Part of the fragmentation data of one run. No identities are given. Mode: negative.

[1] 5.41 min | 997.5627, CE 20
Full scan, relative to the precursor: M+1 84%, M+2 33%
#1 513.1677|256
#2 541.2100|185
#3 554.2009|206
#4 572.1982|562
#5 573.1908|310
#6 585.2010|2012
#7 586.1953|911
#8 587.1897|638
#9 601.2604|167
#10 672.2485|417
#11 864.4994|1445
#12 865.5339|327
#13 866.5093|242
#14 997.5554|9999

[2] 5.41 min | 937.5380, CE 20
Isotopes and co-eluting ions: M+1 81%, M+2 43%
#1 508.2271|495
#2 526.1808|772
#3 528.1895|632
#4 540.1938|362
#5 541.2111|2224
#6 542.2145|1315
#7 543.2067|370
#8 612.2152|840
#9 613.2304|402
#10 614.2358|410
#11 891.5437|698
#12 892.5087|994
#13 893.5065|565
#14 937.5478|9999

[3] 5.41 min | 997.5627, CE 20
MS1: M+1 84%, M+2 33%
#1 369.1339|408
#2 512.1670|188
#3 539.0383|166
#4 573.1829|254
#5 585.1844|790
#6 585.2251|590
#7 586.1603|220
#8 586.1975|970
#9 600.9525|320
#10 673.2378|355
#11 864.5117|530
#12 865.5239|668
#13 909.4804|220
#14 997.5566|9999

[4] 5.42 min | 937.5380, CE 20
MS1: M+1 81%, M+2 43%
#1 526.1804|718
#2 527.1715|192
#3 537.2195|210
#4 540.2002|255
#5 541.2072|1390
#6 542.1973|438
#7 542.2280|149
#8 543.1931|167
#9 612.2410|164
#10 613.2184|532
#11 614.2289|182
#12 891.5269|204
#13 892.5272|389
#14 937.5416|9999

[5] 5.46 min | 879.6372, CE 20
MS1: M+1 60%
#1 172.9494|1221
#2 279.2388|1105
#3 548.3620|1395
#4 718.5391|2325
#5 719.5477|1047
#6 748.4257|3198
#7 876.5786|1570
#8 879.6471|9999

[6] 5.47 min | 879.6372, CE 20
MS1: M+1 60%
#1 245.0350|5365
#2 279.2325|6342
#3 353.3485|5853
#4 410.1934|5853
#5 428.1661|4876
#6 551.3385|7072
#7 831.6335|9999
#8 844.6919|8533

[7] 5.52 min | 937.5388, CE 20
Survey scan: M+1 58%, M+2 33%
#1 526.1928|1077
#2 527.2086|270
#3 528.1891|443
#4 538.1912|326
#5 540.1999|692
#6 541.2107|4116
#7 542.2151|1565
#8 613.2394|339
#9 614.2213|285
#10 615.2341|592
#11 891.5330|502
#12 892.5100|828
#13 893.5331|629
#14 937.5300|9999

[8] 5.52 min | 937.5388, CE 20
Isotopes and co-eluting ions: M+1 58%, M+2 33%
#1 526.1811|1001
#2 527.1709|985
#3 540.1973|521
#4 541.1864|1732
#5 541.2174|2763
#6 542.2115|951
#7 542.2387|387
#8 543.2194|636
#9 553.2271|572
#10 613.2355|399
#11 614.2266|257
#12 891.5038|355
#13 892.5355|402
#14 937.5377|9999

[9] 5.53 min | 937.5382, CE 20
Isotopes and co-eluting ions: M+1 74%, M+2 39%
#1 434.2142|264
#2 526.1826|981
#3 527.1975|691
#4 540.1894|663
#5 541.2145|3491
#6 542.2064|1310
#7 543.2074|378
#8 581.1945|239
#9 612.2155|371
#10 612.3900|289
#11 613.2449|439
#12 891.5233|512
#13 892.5378|526
#14 937.5366|9999

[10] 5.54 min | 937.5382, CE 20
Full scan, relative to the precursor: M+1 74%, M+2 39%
#1 443.9135|418
#2 484.2102|217
#3 526.1906|997
#4 527.1902|454
#5 540.2000|301
#6 541.2115|2737
#7 542.2074|884
#8 543.2051|407
#9 612.2392|239
#10 613.2241|307
#11 615.2278|239
#12 891.5293|589
#13 892.5281|510
#14 937.5306|9999

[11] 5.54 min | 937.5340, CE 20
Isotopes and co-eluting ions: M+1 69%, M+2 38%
#1 526.1867|1445
#2 527.1827|317
#3 528.1921|373
#4 540.1984|499
#5 541.2119|3078
#6 542.2126|1092
#7 543.2142|360
#8 612.2123|183
#9 613.2301|410
#10 614.2252|404
#11 891.5289|688
#12 892.5361|817
#13 893.5353|246
#14 937.5359|9999

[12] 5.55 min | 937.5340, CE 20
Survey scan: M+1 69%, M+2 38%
#1 526.1888|1149
#2 527.1878|616
#3 528.1859|146
#4 540.2023|754
#5 541.2083|3103
#6 542.2128|872
#7 543.2177|400
#8 612.2250|336
#9 613.2233|453
#10 614.2243|142
#11 891.5324|588
#12 892.5345|381
#13 893.5309|294
#14 937.5342|9999

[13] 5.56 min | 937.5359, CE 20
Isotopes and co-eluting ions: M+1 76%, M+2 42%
#1 526.1859|1083
#2 527.1929|509
#3 528.1843|314
#4 540.2063|527
#5 541.2104|2800
#6 542.2125|1452
#7 543.2119|550
#8 612.2264|392
#9 613.2285|491
#10 614.2333|264
#11 891.5309|699
#12 892.5327|542
#13 893.5309|196
#14 937.5366|9999

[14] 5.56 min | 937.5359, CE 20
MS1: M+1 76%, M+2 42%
#1 526.1864|1092
#2 527.1887|478
#3 528.1932|267
#4 540.2062|554
#5 541.2104|2903
#6 542.2142|1390
#7 543.2136|495
#8 612.2250|432
#9 613.2336|434
#10 614.2306|218
#11 891.5317|606
#12 892.5342|551
#13 893.5419|198
#14 937.5371|9999

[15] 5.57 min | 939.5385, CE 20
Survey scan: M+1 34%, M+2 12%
#1 526.1893|1246
#2 527.1915|822
#3 528.1983|564
#4 540.1973|514
#5 541.2101|2680
#6 542.2143|2655
#7 543.2113|1395
#8 613.2364|794
#9 614.2314|558
#10 615.2321|378
#11 892.5291|771
#12 893.5338|571
#13 937.5375|5050
#14 939.5396|9999

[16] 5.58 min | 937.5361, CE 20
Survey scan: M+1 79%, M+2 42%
#1 526.1898|1412
#2 527.1886|485
#3 528.1842|212
#4 540.2019|660
#5 541.2117|2917
#6 542.2143|1319
#7 543.2109|490
#8 612.2273|379
#9 613.2261|455
#10 614.2301|300
#11 891.5288|677
#12 892.5303|519
#13 893.5264|471
#14 937.5347|9999

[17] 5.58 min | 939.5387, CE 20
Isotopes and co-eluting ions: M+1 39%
#1 526.1855|1163
#2 527.1888|1324
#3 528.1846|753
#4 540.1996|684
#5 541.2108|2373
#6 542.2148|3061
#7 543.2133|1823
#8 613.2258|512
#9 614.2294|399
#10 615.2322|367
#11 892.5295|983
#12 893.5283|908
#13 937.5360|5100
#14 939.5399|9999

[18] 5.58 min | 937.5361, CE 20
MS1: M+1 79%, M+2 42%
#1 526.1896|1125
#2 527.1917|517
#3 528.1890|170
#4 540.1995|587
#5 541.2117|2695
#6 542.2155|1179
#7 543.2089|431
#8 612.2256|396
#9 613.2289|503
#10 614.2418|160
#11 891.5272|665
#12 892.5320|506
#13 893.5352|246
#14 937.5381|9999

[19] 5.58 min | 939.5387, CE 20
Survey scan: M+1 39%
#1 526.1912|1107
#2 527.1898|995
#3 528.1909|730
#4 540.1990|542
#5 541.2093|2812
#6 542.2130|2941
#7 543.2131|1868
#8 544.2136|511
#9 613.2305|628
#10 614.2302|645
#11 892.5283|798
#12 893.5314|615
#13 937.5373|5179
#14 939.5414|9999

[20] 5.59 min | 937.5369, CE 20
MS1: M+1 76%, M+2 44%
#1 526.1870|1130
#2 527.1915|465
#3 540.2019|583
#4 541.2098|2868
#5 542.2164|1374
#6 543.2132|465
#7 612.2264|397
#8 613.2130|245
#9 613.2432|290
#10 614.2290|264
#11 891.5314|660
#12 892.5316|635
#13 893.5367|315
#14 937.5353|9999

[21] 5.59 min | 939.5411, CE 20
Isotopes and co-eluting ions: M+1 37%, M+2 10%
#1 526.1870|1359
#2 527.1910|1336
#3 528.1907|1111
#4 540.2001|597
#5 541.2090|3383
#6 542.2129|2852
#7 543.2089|1478
#8 544.2144|666
#9 613.2318|506
#10 614.2465|458
#11 892.5296|857
#12 893.5348|800
#13 937.5331|4578
#14 939.5374|9999

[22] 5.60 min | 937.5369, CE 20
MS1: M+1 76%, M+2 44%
#1 526.1885|1030
#2 527.1886|424
#3 528.1823|172
#4 540.2039|479
#5 541.2112|2462
#6 542.2168|1091
#7 543.2148|572
#8 612.2260|491
#9 613.2321|461
#10 614.2318|312
#11 891.5302|696
#12 892.5328|430
#13 893.5445|226
#14 937.5352|9999

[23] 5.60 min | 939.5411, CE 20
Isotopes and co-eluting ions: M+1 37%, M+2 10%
#1 526.1884|954
#2 527.1906|1230
#3 528.1874|521
#4 540.2043|645
#5 541.2103|2890
#6 542.2137|2503
#7 543.2097|1886
#8 544.2085|438
#9 613.2289|673
#10 614.2294|444
#11 892.5314|688
#12 893.5327|603
#13 937.5347|5216
#14 939.5403|9999

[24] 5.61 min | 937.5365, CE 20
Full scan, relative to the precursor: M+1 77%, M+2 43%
#1 526.1888|1211
#2 527.1907|618
#3 528.1930|211
#4 540.2025|508
#5 541.2115|2690
#6 542.2127|1373
#7 543.2126|542
#8 612.2224|286
#9 613.2311|392
#10 614.2378|233
#11 891.5373|653
#12 892.5250|423
#13 893.5358|334
#14 937.5370|9999

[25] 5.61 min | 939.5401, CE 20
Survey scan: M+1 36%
#1 526.1862|1440
#2 527.1936|739
#3 528.1942|857
#4 540.2017|513
#5 541.2061|2506
#6 542.2112|2187
#7 543.2104|1297
#8 544.2233|424
#9 613.2277|504
#10 614.2294|587
#11 892.5381|815
#12 893.5309|658
#13 937.5372|4202
#14 939.5394|9999

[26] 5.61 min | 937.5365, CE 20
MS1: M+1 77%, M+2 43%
#1 526.1886|1171
#2 527.1978|573
#3 528.1905|142
#4 540.2079|523
#5 541.2127|2798
#6 542.2144|1118
#7 543.2151|505
#8 612.2250|347
#9 613.2346|385
#10 614.2396|183
#11 891.5340|559
#12 892.5370|460
#13 893.5269|197
#14 937.5378|9999

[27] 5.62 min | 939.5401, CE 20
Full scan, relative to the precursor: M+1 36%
#1 526.1816|1066
#2 527.1952|970
#3 528.1908|574
#4 540.1984|532
#5 541.2104|2170
#6 542.2140|2598
#7 543.2130|1251
#8 613.2243|535
#9 614.2396|390
#10 892.5361|1047
#11 893.5349|628
#12 894.5541|348
#13 937.5377|4090
#14 939.5421|9999

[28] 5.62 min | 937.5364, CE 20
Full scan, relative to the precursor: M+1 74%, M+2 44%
#1 526.1903|1284
#2 527.1929|485
#3 540.2019|617
#4 541.2106|2903
#5 542.2101|1354
#6 543.2162|622
#7 564.1774|155
#8 612.2303|338
#9 613.2280|498
#10 614.2321|217
#11 891.5319|504
#12 892.5328|606
#13 893.5381|183
#14 937.5371|9999

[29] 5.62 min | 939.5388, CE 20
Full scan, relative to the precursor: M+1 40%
#1 526.1909|1282
#2 527.1918|964
#3 528.1896|558
#4 540.1951|691
#5 541.2109|2426
#6 542.2103|2778
#7 543.2111|1329
#8 544.2104|358
#9 613.2294|365
#10 614.2340|524
#11 892.5325|764
#12 893.5329|699
#13 937.5358|3869
#14 939.5372|9999

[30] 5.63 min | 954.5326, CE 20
#1 286.8610|1582
#2 332.8788|3924
#3 427.2979|1899
#4 524.2029|3607
#5 529.1849|5381
#6 541.1899|3164
#7 542.2034|2881
#8 543.2112|9999
#9 598.1985|2025
#10 838.8204|2088
#11 880.5019|1392
#12 944.3891|2849
#13 952.5308|4623
#14 952.6390|2911

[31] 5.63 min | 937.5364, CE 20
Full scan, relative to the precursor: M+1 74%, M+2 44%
#1 526.1898|959
#2 527.1882|485
#3 539.2033|135
#4 540.1951|706
#5 541.2114|2419
#6 542.2104|1183
#7 543.2126|399
#8 612.2217|311
#9 613.2231|296
#10 614.2351|343
#11 891.5346|723
#12 892.5304|646
#13 893.5267|239
#14 937.5339|9999

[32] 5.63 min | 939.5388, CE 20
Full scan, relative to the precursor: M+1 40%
#1 526.1912|1157
#2 527.1891|669
#3 528.1920|630
#4 540.2073|555
#5 541.2123|3320
#6 542.2137|2607
#7 543.2112|1150
#8 543.2418|534
#9 544.2297|517
#10 613.2306|722
#11 892.5294|996
#12 893.5314|632
#13 937.5392|4599
#14 939.5409|9999

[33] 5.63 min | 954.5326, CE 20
#1 366.2789|419
#2 470.1484|494
#3 529.1796|434
#4 541.1489|389
#5 543.2152|808
#6 613.2213|419
#7 614.2333|644
#8 850.5016|359
#9 892.5741|464
#10 907.5306|1063
#11 924.5497|569
#12 952.5355|584
#13 952.7998|374
#14 954.5250|9999

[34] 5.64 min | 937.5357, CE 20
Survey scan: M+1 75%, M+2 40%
#1 526.1890|1295
#2 527.1960|509
#3 540.2009|552
#4 541.2145|2685
#5 542.2106|1440
#6 543.2178|487
#7 595.1996|154
#8 612.2323|423
#9 613.2379|308
#10 614.2305|336
#11 891.5362|674
#12 892.5204|705
#13 893.5439|261
#14 937.5359|9999

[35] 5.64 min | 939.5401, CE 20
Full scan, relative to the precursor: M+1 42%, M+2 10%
#1 526.1874|1159
#2 527.1995|490
#3 528.1940|560
#4 540.2034|556
#5 541.1993|1896
#6 541.2299|520
#7 542.2104|2507
#8 543.2073|1754
#9 544.2169|528
#10 614.2330|492
#11 892.5361|779
#12 893.5106|584
#13 937.5386|5250
#14 939.5354|9999

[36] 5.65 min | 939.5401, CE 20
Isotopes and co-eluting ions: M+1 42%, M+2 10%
#1 526.1784|927
#2 527.1964|1147
#3 528.1890|517
#4 541.2088|2250
#5 542.1852|552
#6 542.2179|1841
#7 543.2101|1213
#8 544.2228|362
#9 612.2256|404
#10 613.2266|761
#11 614.2261|817
#12 892.5296|728
#13 937.5305|4250
#14 939.5388|9999

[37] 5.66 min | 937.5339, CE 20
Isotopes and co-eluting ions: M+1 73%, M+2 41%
#1 526.1874|1312
#2 527.1809|881
#3 540.2000|617
#4 541.2101|2976
#5 542.2215|994
#6 543.2121|192
#7 612.2178|322
#8 613.2259|410
#9 614.2380|199
#10 891.5372|992
#11 892.5054|193
#12 892.5478|609
#13 893.5445|237
#14 937.5339|9999

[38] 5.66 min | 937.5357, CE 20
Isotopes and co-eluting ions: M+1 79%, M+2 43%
#1 526.1895|1139
#2 527.1841|373
#3 540.1847|192
#4 540.2144|451
#5 541.2065|2646
#6 542.2162|1114
#7 543.1913|303
#8 612.2215|673
#9 613.2315|471
#10 614.2261|243
#11 891.5348|886
#12 892.5490|754
#13 893.5167|279
#14 937.5350|9999

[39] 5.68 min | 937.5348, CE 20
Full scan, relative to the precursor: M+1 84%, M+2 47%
#1 526.1790|1231
#2 527.1855|280
#3 528.1976|268
#4 540.1918|384
#5 541.2216|4697
#6 542.2120|654
#7 543.2018|444
#8 612.2242|707
#9 613.2043|594
#10 614.2363|554
#11 891.5328|672
#12 892.5416|519
#13 893.5133|280
#14 937.5330|9999

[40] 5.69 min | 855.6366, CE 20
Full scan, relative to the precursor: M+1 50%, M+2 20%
#1 255.2400|4489
#2 259.0318|7753
#3 267.8357|4794
#4 681.6305|5307
#5 794.5690|1938
#6 800.5833|4592
#7 805.4982|2142
#8 855.6375|9999

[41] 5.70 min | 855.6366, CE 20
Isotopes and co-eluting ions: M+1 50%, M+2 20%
#1 102.0215|1908
#2 153.0003|2500
#3 796.5943|3881
#4 805.4982|1514
#5 855.6301|9999

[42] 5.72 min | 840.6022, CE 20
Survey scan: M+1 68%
#1 100.9332|6806
#2 101.9415|5322
#3 153.8998|5693
#4 153.9941|3464
#5 158.9746|9999
#6 159.9682|4824
#7 339.3237|5073
#8 381.3830|3464
#9 493.3259|3340
#10 659.6343|3340
#11 753.5618|2846
#12 769.4943|2722
#13 780.5236|2846
#14 838.6423|4331

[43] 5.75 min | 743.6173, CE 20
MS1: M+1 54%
#1 509.2969|9999

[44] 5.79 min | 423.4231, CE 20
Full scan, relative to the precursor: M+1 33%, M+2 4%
#1 406.4193|116
#2 408.3458|148
#3 423.4243|9999

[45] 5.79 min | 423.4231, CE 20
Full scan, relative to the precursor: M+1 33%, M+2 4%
#1 125.5845|124
#2 305.9632|130
#3 423.4256|9999

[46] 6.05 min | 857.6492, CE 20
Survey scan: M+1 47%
#1 280.2421|8753
#2 769.5375|9999

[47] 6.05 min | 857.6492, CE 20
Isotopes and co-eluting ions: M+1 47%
#1 279.2389|4614
#2 311.2887|7114
#3 354.3418|9999
#4 796.6120|3654
#5 857.6390|9228

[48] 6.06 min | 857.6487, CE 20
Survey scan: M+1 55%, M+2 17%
#1 152.9963|1904
#2 163.0259|2459
#3 277.2174|2856
#4 281.2922|1904
#5 507.3194|2697
#6 773.5333|1666
#7 783.6211|2697
#8 820.6209|1428
#9 820.8192|5161
#10 857.6422|9999

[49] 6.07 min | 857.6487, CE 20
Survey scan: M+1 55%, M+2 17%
#1 279.2287|2727
#2 410.0478|2121
#3 755.5022|2121
#4 797.5656|9999

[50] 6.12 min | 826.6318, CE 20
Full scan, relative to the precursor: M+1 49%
#1 140.0175|195
#2 209.1223|263
#3 277.2284|555
#4 279.2332|9999
#5 280.2364|1824
#6 281.2311|475
#7 281.2516|250
#8 324.8371|195
#9 367.3462|1526
#10 367.3665|1116
#11 368.3585|1061
#12 369.3711|229
#13 564.4078|840
#14 826.6339|4170

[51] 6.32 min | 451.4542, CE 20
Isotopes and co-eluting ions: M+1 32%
#1 140.6118|190
#2 209.6717|219
#3 351.4851|209
#4 451.4561|9999

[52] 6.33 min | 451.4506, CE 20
#1 176.8372|1266
#2 432.5210|129
#3 433.4462|158
#4 451.4561|9999

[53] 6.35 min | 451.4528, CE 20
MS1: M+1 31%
#1 115.3501|136
#2 235.1301|170
#3 236.7004|153
#4 260.9088|114
#5 305.5146|187
#6 362.6483|108
#7 451.4570|9999

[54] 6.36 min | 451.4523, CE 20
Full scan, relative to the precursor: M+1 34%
#1 173.5547|254
#2 451.4565|9999

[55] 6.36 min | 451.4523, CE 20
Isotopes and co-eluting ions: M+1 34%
#1 407.6375|264
#2 451.4536|9999

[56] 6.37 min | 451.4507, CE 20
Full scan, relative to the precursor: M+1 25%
#1 277.8575|119
#2 451.4543|9999

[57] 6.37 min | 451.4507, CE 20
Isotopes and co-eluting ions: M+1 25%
#1 141.1457|203
#2 347.2557|146
#3 401.9690|179
#4 433.4525|389
#5 451.4467|9999

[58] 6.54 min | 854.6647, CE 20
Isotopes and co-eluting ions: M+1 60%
#1 196.0461|102
#2 279.2341|9999
#3 280.2256|690
#4 280.2419|801
#5 280.3267|110
#6 281.2499|199
#7 353.3339|118
#8 395.3926|4782
#9 396.3143|138
#10 396.3878|246
#11 397.7214|122
#12 592.4294|845
#13 710.4078|130
#14 854.6744|6860

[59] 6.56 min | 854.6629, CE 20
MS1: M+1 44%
#1 140.0111|284
#2 196.0259|140
#3 279.2354|9999
#4 280.2357|2484
#5 281.2401|200
#6 295.2685|104
#7 395.3966|2627
#8 396.3900|323
#9 574.4105|268
#10 592.4403|208
#11 592.5651|108
#12 854.6589|5942

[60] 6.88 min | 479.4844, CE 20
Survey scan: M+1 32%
#1 196.0312|272
#2 251.2351|154
#3 325.0497|64
#4 359.9727|79
#5 479.4882|9999

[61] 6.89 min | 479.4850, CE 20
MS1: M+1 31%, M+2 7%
#1 479.2993|222
#2 479.4855|9999

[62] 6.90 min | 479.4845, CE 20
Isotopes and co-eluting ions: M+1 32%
#1 479.4857|9999
#2 479.5699|149
#3 479.6365|111

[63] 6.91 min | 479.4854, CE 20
#1 477.0349|114
#2 479.4903|9999

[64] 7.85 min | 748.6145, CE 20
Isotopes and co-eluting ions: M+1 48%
#1 149.0645|460
#2 150.0609|272
#3 173.0480|229
#4 188.0895|927
#5 189.0985|212
#6 202.1024|685
#7 203.1074|381
#8 256.1483|339
#9 271.1688|356
#10 272.1805|275
#11 392.2647|247
#12 407.2921|339
#13 613.5036|300
#14 748.6163|9999

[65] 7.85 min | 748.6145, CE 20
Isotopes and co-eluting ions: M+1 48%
#1 149.0594|643
#2 188.0826|541
#3 202.0969|247
#4 202.1127|238
#5 203.0973|273
#6 217.1231|166
#7 241.1200|214
#8 255.2392|695
#9 340.2449|225
#10 392.2734|137
#11 407.2904|464
#12 475.3504|284
#13 738.8589|193
#14 748.6134|9999

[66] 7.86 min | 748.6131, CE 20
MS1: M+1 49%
#1 149.0694|200
#2 188.0871|792
#3 189.0985|343
#4 202.0984|771
#5 202.1122|336
#6 203.1017|973
#7 256.1382|280
#8 256.1540|263
#9 271.1713|238
#10 281.1455|606
#11 407.2955|472
#12 475.3539|455
#13 719.4758|263
#14 748.6116|9999

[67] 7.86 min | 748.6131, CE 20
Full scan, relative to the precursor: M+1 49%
#1 149.0630|734
#2 176.0889|151
#3 188.0830|999
#4 189.0949|108
#5 202.0965|241
#6 203.0983|145
#7 203.1142|108
#8 256.1447|133
#9 312.2069|305
#10 340.2404|109
#11 376.4022|126
#12 407.2965|124
#13 735.2766|142
#14 748.6141|9999

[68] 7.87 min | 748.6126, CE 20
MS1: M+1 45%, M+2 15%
#1 149.0584|456
#2 188.0847|1214
#3 202.0930|521
#4 202.1058|1058
#5 203.1006|468
#6 204.1107|145
#7 256.1514|347
#8 272.1782|559
#9 324.2127|193
#10 475.3595|220
#11 476.3440|157
#12 544.4196|178
#13 612.5025|160
#14 748.6146|9999

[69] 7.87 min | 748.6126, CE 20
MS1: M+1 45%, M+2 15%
#1 149.0622|1174
#2 150.0608|278
#3 188.0822|227
#4 189.0907|333
#5 202.0953|598
#6 203.1014|149
#7 256.1456|260
#8 271.1668|172
#9 272.1776|149
#10 339.2377|167
#11 475.3665|490
#12 544.4248|134
#13 679.3428|172
#14 748.6172|9999

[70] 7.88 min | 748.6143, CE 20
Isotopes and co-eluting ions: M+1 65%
#1 149.0617|1211
#2 188.0859|415
#3 188.1558|230
#4 202.1014|819
#5 203.1086|255
#6 229.1312|121
#7 256.1428|175
#8 256.1571|268
#9 271.1739|106
#10 324.2055|134
#11 407.2926|200
#12 430.7281|129
#13 612.4847|94
#14 748.6118|9999

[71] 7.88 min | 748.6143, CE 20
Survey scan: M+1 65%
#1 149.0596|373
#2 149.1222|154
#3 188.0760|191
#4 188.0883|159
#5 202.0928|765
#6 203.1057|288
#7 252.1248|150
#8 256.1301|170
#9 256.1485|145
#10 272.2016|264
#11 407.2858|275
#12 512.9737|143
#13 543.4021|101
#14 748.6096|9999

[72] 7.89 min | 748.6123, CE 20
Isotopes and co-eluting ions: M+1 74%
#1 149.0540|337
#2 149.0654|618
#3 188.0796|495
#4 202.0965|433
#5 202.1130|243
#6 203.1073|382
#7 256.1516|419
#8 271.1521|184
#9 271.1751|552
#10 341.2356|161
#11 475.3419|217
#12 476.3834|161
#13 529.4122|249
#14 748.6183|9999

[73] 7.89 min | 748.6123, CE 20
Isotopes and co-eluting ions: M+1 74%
#1 149.0542|339
#2 149.0627|746
#3 188.0845|579
#4 202.0934|374
#5 202.1048|387
#6 256.1564|483
#7 271.1700|663
#8 277.2248|177
#9 324.2003|194
#10 339.2525|383
#11 340.2387|191
#12 475.3122|177
#13 475.3659|183
#14 748.6169|9999

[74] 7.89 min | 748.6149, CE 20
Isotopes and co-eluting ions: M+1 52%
#1 149.0597|474
#2 188.0857|1113
#3 189.0858|165
#4 203.1131|181
#5 255.2275|359
#6 256.1423|194
#7 324.1822|170
#8 324.2226|225
#9 339.2369|210
#10 407.2901|251
#11 475.3430|229
#12 543.4271|251
#13 545.4490|150
#14 748.6155|9999

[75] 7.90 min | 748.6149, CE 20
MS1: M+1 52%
#1 149.0571|563
#2 188.0873|366
#3 189.0818|266
#4 202.0976|358
#5 256.1468|412
#6 271.1790|315
#7 407.3031|450
#8 461.3243|136
#9 475.3556|399
#10 476.3506|269
#11 476.3814|169
#12 570.9080|123
#13 679.5503|118
#14 748.6176|9999

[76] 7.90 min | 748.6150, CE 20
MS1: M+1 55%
#1 149.0542|193
#2 149.0618|354
#3 188.0862|1174
#4 189.0863|282
#5 193.9884|149
#6 256.1448|275
#7 256.2308|178
#8 271.1733|152
#9 277.2206|127
#10 339.2255|355
#11 461.3420|130
#12 731.5944|292
#13 737.8687|244
#14 748.6170|9999

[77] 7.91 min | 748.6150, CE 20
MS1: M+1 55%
#1 149.0511|337
#2 149.0629|575
#3 150.0719|128
#4 186.0676|101
#5 188.0806|263
#6 190.0951|168
#7 202.1021|561
#8 256.1597|223
#9 271.1711|168
#10 324.2201|109
#11 339.2299|286
#12 340.2465|132
#13 460.3127|118
#14 748.6125|9999

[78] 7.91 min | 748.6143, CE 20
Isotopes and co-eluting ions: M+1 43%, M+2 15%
#1 137.0622|200
#2 149.0589|1324
#3 171.1483|222
#4 188.0795|727
#5 189.0944|429
#6 203.1152|302
#7 256.1433|273
#8 339.2312|262
#9 407.2932|280
#10 446.1130|218
#11 475.3435|273
#12 477.3851|186
#13 618.0613|276
#14 748.6159|9999

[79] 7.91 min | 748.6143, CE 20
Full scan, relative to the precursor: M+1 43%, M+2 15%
#1 149.0546|605
#2 175.1522|171
#3 188.0878|812
#4 202.0933|282
#5 204.1146|249
#6 256.1452|237
#7 272.1678|220
#8 324.1967|175
#9 392.2591|249
#10 407.3020|175
#11 413.1873|212
#12 516.4259|216
#13 544.4366|175
#14 748.6132|9999

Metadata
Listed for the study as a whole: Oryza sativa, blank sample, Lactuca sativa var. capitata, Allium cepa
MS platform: Waters Xevo G2 Q-Tof
Run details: tissue: leaf, stem; growth med: soil (promix and vermiculite); organism: Luffa aegyptiaca; cultivar: Futohetima
Dataset: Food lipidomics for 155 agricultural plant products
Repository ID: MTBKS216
